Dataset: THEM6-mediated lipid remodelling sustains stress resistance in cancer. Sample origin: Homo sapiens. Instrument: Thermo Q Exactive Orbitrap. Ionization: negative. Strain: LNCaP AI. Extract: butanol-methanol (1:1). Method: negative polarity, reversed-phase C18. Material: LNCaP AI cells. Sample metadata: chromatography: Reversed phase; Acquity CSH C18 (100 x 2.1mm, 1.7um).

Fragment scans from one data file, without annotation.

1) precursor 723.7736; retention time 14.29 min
96.9697 | 100;
141.9877 | 12;
176.9363 | 23;
194.9467 | 21;
332.7701 | 14

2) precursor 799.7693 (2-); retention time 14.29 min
176.9360 | 23;
194.9474 | 100;
318.0239 | 15;
417.4681 | 13;
431.4454 | 15;
598.7829 | 14;
620.7676 | 26;
718.7465 | 52;
816.7233 | 31;
1275.4889 | 21

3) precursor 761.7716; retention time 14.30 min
69.1643 | 13;
91.3689 | 12;
93.5021 | 12;
96.9695 | 88;
99.1819 | 11;
176.9360 | 52;
191.3450 | 12;
194.9462 | 100

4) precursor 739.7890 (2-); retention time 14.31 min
146.9446 | 13;
176.9359 | 16;
194.9467 | 100;
254.6651 | 13;
325.7880 | 13;
341.6983 | 13;
427.7264 | 13;
428.3888 | 14;
598.7883 | 58;
696.7661 | 46

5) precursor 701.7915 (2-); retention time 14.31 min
96.9696 | 100;
176.9362 | 63;
194.9470 | 94;
216.9283 | 18;
381.5689 | 15;
584.7516 | 15;
602.7568 | 18;
620.7717 | 22;
718.7472 | 66;
806.3231 | 15

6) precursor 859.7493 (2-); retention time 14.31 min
176.9357 | 65;
194.9467 | 100;
663.7362 | 17;
722.7183 | 29;
740.7357 | 34;
787.6953 | 17;
812.9287 | 17;
838.7040 | 72;
936.6870 | 56;
1153.3713 | 18

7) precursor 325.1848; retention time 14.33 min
61.9617 | 1;
120.1419 | 1;
183.0125 | 3;
325.1846 | 100

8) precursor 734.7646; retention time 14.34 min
78.9586 | 19;
86.9901 | 8;
96.9694 | 100;
176.9363 | 20;
194.9473 | 35;
198.9189 | 16;
216.9278 | 18;
369.2875 | 10;
422.1693 | 11;
456.7009 | 10

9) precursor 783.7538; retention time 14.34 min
96.9696 | 100;
176.9368 | 29;
194.9465 | 26;
205.0764 | 15;
216.9288 | 25;
235.0369 | 15;
287.7045 | 14;
340.6652 | 15;
404.8561 | 14;
779.5602 | 15

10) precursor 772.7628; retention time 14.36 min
96.9696 | 67;
176.9361 | 35;
194.9469 | 42;
424.7988 | 65;
442.8076 | 100;
460.8188 | 85;
478.8286 | 81;
522.7742 | 19;
540.7914 | 14;
558.7935 | 15

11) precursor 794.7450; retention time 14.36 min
96.9696 | 83;
194.9465 | 27;
198.9186 | 33;
338.2252 | 21;
464.7887 | 67;
482.7968 | 23;
526.7463 | 75;
544.7540 | 100;
562.7717 | 63;
580.7749 | 39

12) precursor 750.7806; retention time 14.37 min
78.9589 | 7;
96.9697 | 54;
176.9362 | 34;
194.9464 | 42;
216.9286 | 29;
318.8779 | 23;
402.8122 | 8;
420.8258 | 59;
438.8359 | 41;
456.8472 | 100
